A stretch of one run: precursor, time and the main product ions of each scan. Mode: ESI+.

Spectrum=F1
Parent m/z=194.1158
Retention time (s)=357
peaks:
[163.0746, 32]
[164.0807, 13]
[177.0882, 11]
[188.9606, 26]
[194.1153, 100]
END

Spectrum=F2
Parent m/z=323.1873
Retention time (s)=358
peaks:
[85.1005, 22]
[99.1139, 18]
[113.1265, 11]
[136.9890, 100]
[137.9882, 13]
[154.9971, 43]
[156.0008, 19]
[285.2960, 14]
[297.1234, 13]
[321.2460, 26]
END

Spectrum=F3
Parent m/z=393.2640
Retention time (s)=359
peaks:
[113.1353, 17]
[120.9937, 16]
[173.1341, 19]
[177.0869, 17]
[233.9383, 17]
[283.1483, 69]
[303.2586, 20]
[340.8394, 17]
[351.8983, 17]
[393.2653, 100]
END

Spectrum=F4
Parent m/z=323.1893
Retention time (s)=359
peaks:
[85.1000, 15]
[99.1149, 49]
[136.9882, 100]
[154.9894, 17]
[156.0265, 19]
[193.1166, 17]
[220.0429, 16]
[297.9571, 18]
[307.2084, 25]
[321.2258, 36]
END

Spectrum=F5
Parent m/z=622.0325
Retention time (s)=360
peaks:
[229.9216, 5]
[230.9290, 5]
[433.9883, 5]
[455.0517, 5]
[477.9851, 5]
[540.0055, 8]
[612.8721, 7]
[619.2437, 11]
[620.2191, 14]
[622.0273, 100]
END

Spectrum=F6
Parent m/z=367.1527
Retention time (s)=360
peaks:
[154.9986, 22]
[173.1325, 31]
[256.0751, 36]
[271.1469, 28]
[286.8506, 34]
[289.0969, 26]
[325.1547, 26]
[365.1346, 100]
[365.2812, 37]
[367.1514, 73]
END

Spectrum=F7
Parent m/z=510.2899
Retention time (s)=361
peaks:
[177.0873, 100]
[178.0995, 10]
[207.0968, 80]
[208.1004, 16]
[237.1054, 7]
[253.1378, 23]
[283.1495, 94]
[329.1882, 15]
[359.2039, 48]
[377.2126, 8]
END

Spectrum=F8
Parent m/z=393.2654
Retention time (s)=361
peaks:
[178.9784, 18]
[207.0934, 30]
[217.0948, 19]
[267.2617, 19]
[283.1476, 24]
[325.1059, 21]
[330.2038, 20]
[335.1665, 19]
[359.2018, 35]
[393.2611, 100]
END

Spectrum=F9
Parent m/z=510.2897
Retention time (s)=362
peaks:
[163.0706, 16]
[171.1491, 14]
[177.0873, 100]
[178.0882, 29]
[207.0992, 73]
[253.1404, 46]
[283.1478, 74]
[329.1877, 14]
[359.2084, 43]
[377.2144, 22]
END

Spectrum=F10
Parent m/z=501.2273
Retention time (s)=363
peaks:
[177.0813, 17]
[187.0218, 16]
[239.2359, 13]
[274.0450, 15]
[315.1759, 25]
[316.1767, 13]
[333.0383, 57]
[334.0388, 17]
[498.4029, 14]
[501.2224, 100]
END

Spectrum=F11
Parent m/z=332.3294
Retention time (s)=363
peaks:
[77.0045, 10]
[187.0329, 10]
[237.2184, 10]
[240.2716, 26]
[253.2110, 13]
[297.2580, 18]
[308.8943, 10]
[315.2299, 14]
[330.2822, 11]
[332.3274, 100]
END

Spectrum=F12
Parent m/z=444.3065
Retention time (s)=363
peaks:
[270.9744, 25]
[277.1602, 21]
[298.9134, 22]
[299.1691, 59]
[396.7290, 30]
[399.2438, 100]
[399.3299, 30]
[400.2468, 77]
[417.1635, 24]
[426.3266, 36]
END

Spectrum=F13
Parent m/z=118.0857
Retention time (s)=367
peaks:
[98.5083, 15]
[118.0855, 100]
END

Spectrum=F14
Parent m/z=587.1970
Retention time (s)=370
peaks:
[119.0887, 13]
[275.0250, 13]
[301.1401, 21]
[307.2637, 28]
[391.2005, 12]
[469.1121, 18]
[470.1195, 27]
[509.1580, 19]
[585.3686, 20]
[587.2026, 100]
END

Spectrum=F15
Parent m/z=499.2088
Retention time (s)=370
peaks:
[126.9975, 7]
[187.0229, 13]
[222.1113, 7]
[262.9117, 9]
[331.0222, 30]
[332.0220, 7]
[333.0035, 7]
[459.1643, 7]
[497.4614, 6]
[499.2077, 100]
END

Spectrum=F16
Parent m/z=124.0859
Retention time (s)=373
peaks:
[123.0994, 5]
[124.0415, 19]
[124.0848, 100]
[124.4613, 8]
END

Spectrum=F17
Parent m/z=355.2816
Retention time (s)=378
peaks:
[179.1355, 37]
[263.2397, 36]
[279.2032, 33]
[295.2756, 33]
[309.1096, 32]
[313.2973, 34]
[316.0516, 39]
[331.3075, 63]
[332.9340, 41]
[355.2834, 100]
END

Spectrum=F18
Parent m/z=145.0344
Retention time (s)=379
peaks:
[79.0005, 19]
[104.0080, 96]
[105.0090, 20]
[122.0180, 100]
[129.8443, 9]
[129.9597, 15]
[131.9617, 5]
END

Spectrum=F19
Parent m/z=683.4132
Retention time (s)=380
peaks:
[177.1089, 25]
[221.1336, 61]
[291.2293, 25]
[311.9379, 25]
[617.3973, 25]
[648.3182, 26]
[656.3478, 30]
[672.9301, 32]
[680.9308, 100]
[681.3873, 29]
END

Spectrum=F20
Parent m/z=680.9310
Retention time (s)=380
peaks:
[89.0608, 28]
[133.0872, 35]
[177.1123, 24]
[471.2616, 20]
[595.3361, 20]
[597.3262, 21]
[610.3459, 18]
[678.4557, 19]
[678.9521, 32]
[680.9392, 100]
END

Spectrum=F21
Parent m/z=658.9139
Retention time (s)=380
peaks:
[165.0881, 43]
[168.0918, 39]
[177.1084, 73]
[247.2058, 49]
[271.1452, 64]
[283.1461, 100]
[291.2359, 49]
[374.7567, 44]
[650.3973, 37]
[656.4308, 47]
END

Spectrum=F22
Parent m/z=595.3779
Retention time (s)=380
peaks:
[111.1199, 26]
[133.0849, 94]
[165.0643, 26]
[247.2007, 40]
[407.2004, 29]
[495.2522, 26]
[532.8058, 28]
[584.8704, 31]
[592.8848, 100]
[593.4042, 44]
END

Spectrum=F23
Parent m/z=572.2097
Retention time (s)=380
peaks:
[133.0821, 45]
[155.0950, 46]
[177.1129, 100]
[291.2274, 40]
[313.1933, 51]
[389.2173, 52]
[451.2289, 47]
[511.1480, 35]
[515.2054, 39]
[572.2070, 67]
END

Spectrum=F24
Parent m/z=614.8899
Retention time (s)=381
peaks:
[90.0623, 64]
[221.1341, 63]
[247.2050, 58]
[319.2135, 54]
[347.2268, 56]
[434.1310, 55]
[473.2241, 52]
[584.3680, 51]
[606.8798, 63]
[614.8965, 100]
END

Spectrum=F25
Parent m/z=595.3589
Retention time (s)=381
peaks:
[86.1036, 47]
[133.0856, 100]
[247.2074, 48]
[265.1700, 41]
[291.2312, 61]
[384.4507, 43]
[419.2237, 41]
[584.8704, 37]
[592.8683, 88]
[593.3705, 53]
END

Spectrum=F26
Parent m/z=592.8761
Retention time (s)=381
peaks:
[119.0738, 80]
[127.1532, 59]
[133.0904, 91]
[199.1266, 98]
[222.1386, 68]
[247.2025, 81]
[284.1341, 67]
[299.1817, 67]
[363.1778, 81]
[409.2038, 100]
END

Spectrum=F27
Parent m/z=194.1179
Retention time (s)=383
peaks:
[97.9892, 12]
[123.0800, 14]
[135.0459, 17]
[172.9773, 18]
[177.1703, 22]
[178.0596, 25]
[194.1146, 100]
END

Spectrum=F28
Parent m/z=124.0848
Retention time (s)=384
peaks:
[123.9651, 15]
[124.0356, 32]
[124.0888, 100]
[124.3617, 3]
[124.5630, 4]
END

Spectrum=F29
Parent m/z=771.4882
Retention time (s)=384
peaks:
[405.9456, 7]
[408.2410, 8]
[428.2474, 13]
[465.9845, 7]
[473.2020, 7]
[476.3149, 8]
[537.1555, 7]
[632.2280, 9]
[690.3751, 8]
[771.4860, 100]
END

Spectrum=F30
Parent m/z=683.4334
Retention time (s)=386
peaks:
[320.2289, 11]
[329.1999, 10]
[339.2207, 15]
[375.2536, 14]
[376.2395, 10]
[381.2682, 17]
[382.9386, 9]
[420.2246, 10]
[639.4089, 11]
[683.4255, 100]
END

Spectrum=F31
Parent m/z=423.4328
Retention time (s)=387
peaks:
[120.9942, 7]
[174.9798, 11]
[177.0842, 7]
[292.3041, 7]
[323.8333, 7]
[341.2604, 14]
[381.2820, 9]
[406.4048, 13]
[421.2851, 12]
[423.4347, 100]
END

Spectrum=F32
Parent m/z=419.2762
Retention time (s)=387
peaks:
[95.0831, 10]
[138.0656, 11]
[150.9746, 9]
[192.9948, 12]
[211.0113, 9]
[335.2280, 10]
[341.2556, 11]
[385.2912, 10]
[394.1664, 12]
[419.2765, 100]
END

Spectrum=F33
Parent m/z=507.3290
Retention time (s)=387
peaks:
[170.9702, 9]
[175.1320, 9]
[218.0966, 15]
[253.1375, 13]
[265.1377, 11]
[283.1525, 10]
[287.1515, 9]
[315.9132, 11]
[395.0703, 13]
[507.3291, 100]
END

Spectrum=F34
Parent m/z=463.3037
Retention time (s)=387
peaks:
[247.2259, 7]
[283.1661, 8]
[295.0071, 9]
[365.1338, 7]
[371.2420, 7]
[423.1347, 7]
[447.0520, 7]
[460.1546, 6]
[460.1961, 9]
[463.2976, 100]
END

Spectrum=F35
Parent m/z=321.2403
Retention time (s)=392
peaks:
[229.1992, 6]
[247.1746, 5]
[252.8307, 6]
[264.1066, 6]
[280.1966, 4]
[300.9461, 3]
[321.2391, 100]
END

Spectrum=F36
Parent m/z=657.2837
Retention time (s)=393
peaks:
[197.0255, 5]
[268.0412, 10]
[270.0497, 8]
[286.0510, 31]
[287.0696, 10]
[324.2384, 5]
[371.1653, 6]
[454.2423, 100]
[455.2431, 13]
[456.2431, 20]
END

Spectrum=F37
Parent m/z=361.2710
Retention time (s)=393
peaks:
[151.1475, 18]
[208.1017, 15]
[233.0763, 13]
[235.1058, 14]
[242.2202, 16]
[273.1493, 20]
[308.2859, 12]
[327.2733, 21]
[346.2487, 16]
[361.2697, 100]
END

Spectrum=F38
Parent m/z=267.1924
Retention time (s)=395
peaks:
[101.0574, 10]
[123.1140, 2]
[127.1473, 12]
[185.1893, 13]
[225.8814, 5]
[249.2593, 25]
[259.0872, 18]
[261.9276, 8]
[265.2496, 9]
[267.1909, 100]
END

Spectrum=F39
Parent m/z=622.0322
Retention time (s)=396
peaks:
[202.1227, 6]
[212.0125, 7]
[319.2260, 8]
[321.2420, 83]
[322.2406, 23]
[323.2155, 12]
[393.9930, 6]
[540.0013, 8]
[574.3609, 7]
[622.0308, 100]
END

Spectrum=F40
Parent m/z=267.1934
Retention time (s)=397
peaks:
[97.0032, 10]
[123.1171, 6]
[167.1760, 7]
[169.9880, 8]
[202.9019, 8]
[207.1369, 6]
[217.1888, 7]
[226.1597, 17]
[245.9486, 8]
[267.1914, 100]
END

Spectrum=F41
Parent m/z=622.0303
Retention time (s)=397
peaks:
[227.9221, 6]
[311.9467, 6]
[321.2447, 18]
[322.2431, 12]
[323.2162, 19]
[324.2222, 7]
[341.2071, 6]
[393.9637, 5]
[620.3254, 8]
[622.0300, 100]
END

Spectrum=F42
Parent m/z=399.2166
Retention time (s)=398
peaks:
[159.0066, 39]
[184.0666, 22]
[253.1306, 18]
[311.2902, 19]
[323.1398, 16]
[338.2013, 17]
[353.1666, 15]
[377.1752, 20]
[383.3384, 15]
[399.2205, 100]
END

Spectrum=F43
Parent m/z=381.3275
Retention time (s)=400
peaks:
[111.0364, 9]
[193.0805, 10]
[194.0387, 13]
[265.0282, 7]
[323.2625, 11]
[324.2599, 8]
[343.2207, 23]
[363.2346, 8]
[379.2131, 9]
[381.3273, 100]
END

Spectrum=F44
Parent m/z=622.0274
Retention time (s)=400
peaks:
[195.0669, 8]
[207.0958, 7]
[297.2083, 7]
[309.9846, 6]
[321.2332, 6]
[349.9799, 7]
[545.3711, 7]
[620.2906, 6]
[620.3368, 6]
[622.0302, 100]
END

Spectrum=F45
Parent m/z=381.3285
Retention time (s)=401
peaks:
[174.9969, 15]
[281.2069, 11]
[285.0181, 11]
[359.3239, 11]
[362.1669, 16]
[363.2663, 11]
[363.3254, 11]
[379.2444, 12]
[379.2742, 16]
[381.3340, 100]
END

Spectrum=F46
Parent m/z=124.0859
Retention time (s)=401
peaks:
[123.0892, 6]
[123.9711, 14]
[124.0379, 33]
[124.0583, 26]
[124.0867, 100]
END

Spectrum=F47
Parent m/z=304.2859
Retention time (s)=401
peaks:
[144.9616, 63]
[195.0977, 82]
[231.8981, 77]
[237.1312, 97]
[239.0668, 66]
[245.1919, 53]
[264.8987, 63]
[266.2463, 62]
[287.2195, 100]
[288.1369, 53]
END

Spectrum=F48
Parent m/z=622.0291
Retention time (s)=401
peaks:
[164.9654, 9]
[190.1325, 9]
[267.9340, 8]
[268.9889, 8]
[331.9641, 11]
[365.2753, 8]
[404.2164, 10]
[505.8079, 13]
[620.3702, 9]
[622.0260, 100]
END

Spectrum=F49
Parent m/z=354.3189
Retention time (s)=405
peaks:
[109.1059, 32]
[147.0822, 51]
[311.2896, 29]
[313.2049, 36]
[313.2893, 49]
[331.3038, 100]
[336.2144, 37]
[337.8063, 34]
[352.3264, 28]
[354.3168, 78]
END

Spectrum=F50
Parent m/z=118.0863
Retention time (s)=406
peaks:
[91.0563, 18]
[118.0866, 100]
END

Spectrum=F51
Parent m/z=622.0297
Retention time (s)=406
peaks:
[165.9520, 11]
[219.1660, 12]
[279.0304, 9]
[305.1700, 10]
[321.2616, 10]
[343.1899, 100]
[344.1968, 36]
[345.1907, 10]
[393.9723, 12]
[622.0320, 89]
END

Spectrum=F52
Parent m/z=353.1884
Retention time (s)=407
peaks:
[131.0847, 8]
[147.0844, 10]
[179.0754, 8]
[209.0129, 13]
[313.2968, 7]
[315.9080, 11]
[321.1018, 8]
[331.3018, 29]
[332.3010, 10]
[353.1905, 100]
END

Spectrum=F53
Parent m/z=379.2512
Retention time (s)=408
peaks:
[103.0204, 12]
[169.1960, 5]
[175.0407, 100]
[193.0508, 29]
[195.1285, 5]
[322.0969, 5]
[344.2686, 5]
[361.2396, 16]
[362.2434, 6]
[377.2395, 5]
END

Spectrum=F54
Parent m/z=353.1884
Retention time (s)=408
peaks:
[113.0796, 18]
[115.0585, 17]
[217.1151, 17]
[306.2475, 16]
[313.2189, 16]
[331.3069, 38]
[331.9188, 15]
[337.3058, 21]
[351.2918, 24]
[353.1895, 100]
END

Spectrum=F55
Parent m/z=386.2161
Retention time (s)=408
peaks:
[139.0191, 9]
[151.0175, 6]
[167.0139, 6]
[203.1784, 7]
[323.1996, 8]
[366.2120, 22]
[384.2184, 8]
[384.2987, 6]
[384.3778, 5]
[386.2167, 100]
END

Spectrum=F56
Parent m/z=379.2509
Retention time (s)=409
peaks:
[103.0180, 27]
[120.9934, 39]
[169.1916, 26]
[175.0438, 100]
[188.9859, 22]
[193.0475, 52]
[333.1522, 22]
[361.2397, 22]
[362.2445, 21]
[377.2567, 35]
END

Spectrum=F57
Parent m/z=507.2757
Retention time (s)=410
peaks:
[121.1002, 13]
[192.0340, 14]
[203.1831, 12]
[228.1193, 10]
[257.0294, 14]
[379.2419, 12]
[443.1407, 11]
[466.2474, 16]
[485.1136, 12]
[507.2692, 100]
END

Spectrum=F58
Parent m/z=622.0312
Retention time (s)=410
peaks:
[180.0736, 5]
[208.9627, 7]
[248.9169, 9]
[289.9439, 13]
[290.9180, 7]
[444.9982, 7]
[540.0095, 8]
[583.3271, 7]
[619.4435, 16]
[622.0251, 100]
END

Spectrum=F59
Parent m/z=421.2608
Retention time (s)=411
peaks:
[97.0644, 38]
[103.0219, 24]
[145.0352, 30]
[175.0423, 100]
[177.0370, 28]
[193.0479, 41]
[199.0464, 25]
[361.2390, 71]
[362.2388, 44]
[363.2206, 42]
END

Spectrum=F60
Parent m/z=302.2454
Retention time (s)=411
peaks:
[115.0395, 100]
[116.0425, 24]
[165.0853, 20]
[172.8560, 19]
[173.0985, 22]
[205.1258, 29]
[224.2067, 21]
[259.2293, 26]
[265.2516, 43]
[269.2418, 31]
END

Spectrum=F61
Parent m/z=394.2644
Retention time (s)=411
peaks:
[119.0155, 64]
[120.9932, 23]
[139.0017, 34]
[170.1958, 9]
[191.0375, 52]
[209.0459, 46]
[307.1939, 100]
[309.1883, 14]
[377.2333, 42]
[394.2623, 10]
END

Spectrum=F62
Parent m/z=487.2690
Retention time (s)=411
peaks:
[95.0451, 7]
[144.0741, 11]
[179.1039, 42]
[189.1117, 15]
[211.0961, 7]
[333.2836, 8]
[397.2914, 7]
[443.2123, 7]
[485.1118, 6]
[487.2696, 100]
END

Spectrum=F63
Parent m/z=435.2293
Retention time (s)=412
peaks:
[123.1146, 6]
[127.1041, 6]
[182.9375, 8]
[200.9401, 9]
[250.0523, 7]
[308.1630, 8]
[334.2112, 6]
[389.2361, 6]
[433.1619, 15]
[435.2281, 100]
END

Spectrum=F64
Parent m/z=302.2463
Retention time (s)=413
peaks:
[107.0907, 15]
[185.1371, 15]
[220.2656, 3]
[235.0154, 12]
[237.0927, 7]
[244.1628, 9]
[245.0899, 5]
[283.2459, 10]
[286.1477, 8]
[302.2451, 100]
END

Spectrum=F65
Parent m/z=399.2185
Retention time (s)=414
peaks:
[143.9501, 11]
[163.1154, 10]
[185.1861, 10]
[257.1385, 10]
[257.2130, 16]
[285.2361, 14]
[286.0852, 9]
[292.2202, 8]
[303.1906, 12]
[399.2134, 100]
END

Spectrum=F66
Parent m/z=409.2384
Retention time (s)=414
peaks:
[169.0274, 17]
[171.0263, 12]
[184.0722, 15]
[288.2096, 12]
[296.0783, 13]
[312.1699, 30]
[348.3030, 11]
[407.2585, 15]
[407.3042, 14]
[409.2359, 100]
END

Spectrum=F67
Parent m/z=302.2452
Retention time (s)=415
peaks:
[115.0455, 14]
[137.1307, 10]
[173.1286, 9]
[198.0404, 10]
[263.1963, 9]
[269.2532, 9]
[281.2285, 13]
[283.2328, 10]
[286.2317, 16]
[302.2424, 100]
END

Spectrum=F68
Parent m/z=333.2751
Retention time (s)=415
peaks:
[149.0278, 42]
[167.0403, 27]
[208.8643, 10]
[211.2138, 9]
[235.1628, 10]
[251.1257, 14]
[293.1781, 9]
[294.2097, 13]
[331.2186, 10]
[333.2755, 100]
END

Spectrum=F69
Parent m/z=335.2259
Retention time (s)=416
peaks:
[149.0265, 100]
[167.0361, 45]
[169.0368, 7]
[283.2380, 8]
[293.1945, 12]
[294.1781, 11]
[333.1711, 9]
[333.2084, 8]
[333.2214, 11]
[333.2757, 40]
END

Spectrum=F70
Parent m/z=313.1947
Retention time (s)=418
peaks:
[98.9865, 25]
[101.9997, 23]
[111.0428, 22]
[112.1204, 24]
[115.0838, 22]
[143.1442, 21]
[145.0058, 84]
[149.0988, 20]
[273.9344, 25]
[313.1926, 100]
END

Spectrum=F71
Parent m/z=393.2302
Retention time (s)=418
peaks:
[102.9816, 22]
[120.9961, 32]
[123.1453, 21]
[135.0092, 100]
[193.0133, 27]
[207.0330, 37]
[207.0965, 32]
[225.0462, 28]
[283.1468, 22]
[289.1817, 29]
END

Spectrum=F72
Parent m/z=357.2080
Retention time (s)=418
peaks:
[123.1193, 15]
[133.0842, 12]
[135.1133, 12]
[221.1724, 13]
[277.2074, 10]
[281.2475, 10]
[318.6991, 16]
[332.2418, 10]
[332.3099, 13]
[357.2096, 100]
END

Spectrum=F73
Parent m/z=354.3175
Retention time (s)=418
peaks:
[179.1826, 20]
[259.2091, 24]
[293.2552, 30]
[295.2842, 36]
[315.8248, 25]
[331.3039, 91]
[332.3013, 71]
[335.3029, 29]
[352.3345, 32]
[354.3152, 100]
END

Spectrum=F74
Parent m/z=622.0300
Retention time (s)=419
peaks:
[368.2252, 10]
[393.9714, 11]
[400.1523, 10]
[455.9799, 13]
[477.9885, 18]
[494.0062, 12]
[501.5129, 9]
[540.0013, 10]
[617.3441, 11]
[622.0291, 100]
END

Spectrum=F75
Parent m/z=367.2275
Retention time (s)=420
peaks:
[135.0904, 9]
[263.1937, 10]
[298.7663, 7]
[307.2648, 8]
[309.2744, 10]
[311.2061, 8]
[312.1729, 44]
[324.0969, 8]
[365.2420, 11]
[367.2303, 100]
END

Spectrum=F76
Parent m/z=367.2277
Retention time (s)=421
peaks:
[139.0787, 28]
[139.9972, 15]
[263.2009, 20]
[309.1979, 20]
[312.1723, 90]
[325.2214, 16]
[365.2073, 25]
[365.2610, 19]
[365.3631, 20]
[367.2317, 100]
END

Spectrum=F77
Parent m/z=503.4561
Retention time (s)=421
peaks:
[99.0207, 4]
[123.1165, 11]
[175.1354, 4]
[177.0924, 5]
[225.0978, 5]
[275.2192, 8]
[383.1793, 6]
[430.3689, 18]
[431.3676, 13]
[503.4577, 100]
END

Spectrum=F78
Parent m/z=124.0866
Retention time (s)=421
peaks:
[123.0747, 29]
[123.0905, 37]
[124.0452, 13]
[124.0866, 100]
END

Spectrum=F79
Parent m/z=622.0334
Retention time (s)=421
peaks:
[99.0825, 9]
[103.0738, 9]
[227.9277, 8]
[228.9049, 8]
[247.9362, 9]
[287.9400, 12]
[312.1737, 9]
[327.0486, 10]
[337.2814, 8]
[622.0312, 100]
END

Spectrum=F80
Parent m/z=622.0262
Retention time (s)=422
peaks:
[153.0208, 8]
[289.9195, 6]
[313.1779, 19]
[315.1823, 8]
[369.2467, 100]
[378.0457, 8]
[416.9474, 7]
[435.9839, 6]
[540.0157, 7]
[622.0302, 89]
END

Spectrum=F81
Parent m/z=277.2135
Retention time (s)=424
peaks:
[172.0345, 8]
[277.2123, 100]
END

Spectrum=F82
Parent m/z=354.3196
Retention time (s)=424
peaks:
[111.1146, 22]
[113.0855, 24]
[131.0838, 18]
[141.1030, 16]
[180.1098, 18]
[255.1774, 21]
[256.8735, 19]
[313.2898, 28]
[331.3009, 100]
[354.3209, 72]
END

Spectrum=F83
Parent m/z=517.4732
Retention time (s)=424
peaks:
[109.1114, 8]
[123.1207, 12]
[165.0755, 6]
[320.2544, 7]
[413.3329, 6]
[442.3583, 13]
[443.3720, 12]
[444.3792, 25]
[515.4492, 40]
[517.4670, 100]
END

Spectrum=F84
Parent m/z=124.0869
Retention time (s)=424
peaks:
[94.0609, 14]
[124.0854, 100]
END

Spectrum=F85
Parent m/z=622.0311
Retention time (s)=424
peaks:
[247.9326, 8]
[313.1784, 11]
[343.1913, 19]
[367.2426, 10]
[368.2519, 11]
[369.2430, 33]
[391.9896, 11]
[393.9656, 10]
[455.9818, 12]
[622.0251, 100]
END

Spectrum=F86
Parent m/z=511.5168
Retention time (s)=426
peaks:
[101.0399, 55]
[208.9728, 61]
[240.9427, 59]
[255.0127, 48]
[256.2565, 58]
[257.2586, 100]
[347.1183, 48]
[368.3216, 56]
[447.3314, 59]
[451.9046, 53]
END

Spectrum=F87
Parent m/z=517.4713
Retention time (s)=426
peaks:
[95.0837, 9]
[123.1114, 15]
[207.1543, 8]
[249.1891, 8]
[442.3653, 18]
[443.3658, 15]
[444.3936, 13]
[515.3912, 8]
[515.4547, 74]
[517.4678, 100]
END

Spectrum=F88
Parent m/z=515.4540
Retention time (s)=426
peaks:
[123.1163, 7]
[331.3052, 8]
[359.3185, 8]
[377.3122, 7]
[442.3645, 24]
[443.3714, 17]
[444.3834, 29]
[445.3788, 7]
[513.9495, 7]
[515.4538, 100]
END

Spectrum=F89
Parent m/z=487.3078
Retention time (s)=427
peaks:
[123.0794, 30]
[149.1119, 46]
[190.0546, 33]
[239.1129, 62]
[246.0812, 30]
[350.3074, 62]
[416.3519, 49]
[417.3600, 45]
[485.1179, 49]
[487.3131, 100]
END

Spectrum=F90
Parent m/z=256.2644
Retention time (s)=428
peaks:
[85.0993, 69]
[111.0778, 75]
[143.1076, 55]
[147.1152, 60]
[171.1412, 63]
[191.9942, 67]
[195.1346, 100]
[196.8601, 58]
[219.2085, 87]
[220.1984, 56]
END

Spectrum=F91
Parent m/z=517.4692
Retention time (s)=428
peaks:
[123.1159, 33]
[124.1178, 8]
[165.1449, 6]
[373.2746, 6]
[376.3203, 6]
[443.3619, 9]
[444.3748, 9]
[497.3716, 7]
[515.4539, 53]
[517.4712, 100]
END

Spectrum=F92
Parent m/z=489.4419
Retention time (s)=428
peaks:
[123.1169, 16]
[163.0705, 13]
[343.9859, 14]
[345.1746, 15]
[349.2645, 14]
[388.3647, 15]
[416.3625, 37]
[468.7320, 20]
[487.3073, 100]
[489.4366, 67]
END

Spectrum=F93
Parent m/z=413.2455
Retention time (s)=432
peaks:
[101.0598, 19]
[184.0410, 16]
[200.0427, 19]
[202.0531, 20]
[218.0479, 16]
[323.8221, 16]
[386.2360, 64]
[387.2350, 19]
[411.2454, 25]
[413.2417, 100]
END

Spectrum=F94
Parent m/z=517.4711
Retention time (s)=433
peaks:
[99.0504, 6]
[168.1027, 5]
[263.1967, 6]
[304.2754, 5]
[426.3651, 5]
[442.3694, 28]
[444.3878, 24]
[445.3860, 9]
[515.4597, 45]
[517.4715, 100]
END

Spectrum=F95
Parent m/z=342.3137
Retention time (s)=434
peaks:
[114.0900, 12]
[137.1345, 5]
[156.1350, 5]
[176.9500, 7]
[265.2521, 14]
[266.2571, 6]
[282.2775, 100]
[283.2863, 18]
[293.6823, 5]
[305.0064, 6]
END

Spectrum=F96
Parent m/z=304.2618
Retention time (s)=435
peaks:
[99.0461, 25]
[175.9791, 16]
[177.1672, 19]
[249.1633, 13]
[261.2290, 13]
[283.2759, 7]
[284.2032, 11]
[304.2657, 100]
END

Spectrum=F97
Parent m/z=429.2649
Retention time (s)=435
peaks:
[127.1119, 7]
[144.9598, 6]
[187.0565, 6]
[195.2096, 6]
[287.1451, 7]
[340.2766, 7]
[387.2297, 6]
[407.9297, 7]
[427.2422, 11]
[429.2631, 100]
END

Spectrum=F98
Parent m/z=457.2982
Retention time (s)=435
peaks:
[123.1165, 5]
[228.1947, 6]
[291.1223, 8]
[329.1764, 100]
[330.1745, 21]
[370.2101, 5]
[409.3535, 6]
[427.8093, 6]
[455.2910, 6]
[457.2967, 42]
END

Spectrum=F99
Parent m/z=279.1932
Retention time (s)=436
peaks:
[109.0968, 5]
[128.1028, 3]
[235.2431, 10]
[249.9403, 3]
[265.2453, 12]
[277.2125, 23]
[279.1933, 100]
END

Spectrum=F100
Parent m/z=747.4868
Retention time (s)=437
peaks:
[329.1754, 18]
[385.2357, 100]
[386.2444, 32]
[387.2341, 12]
END

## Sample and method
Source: Homo sapiens
Mass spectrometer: maXis
Study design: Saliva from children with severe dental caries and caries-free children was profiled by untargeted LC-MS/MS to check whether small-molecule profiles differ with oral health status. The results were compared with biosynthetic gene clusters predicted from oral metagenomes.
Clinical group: healthy, caries free
Method: C18 reverse phase, ESI positive, maXis
Extract: methanol-water (4:1)
Dentition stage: Mixed
Material: saliva
Data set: Children Saliva
Repository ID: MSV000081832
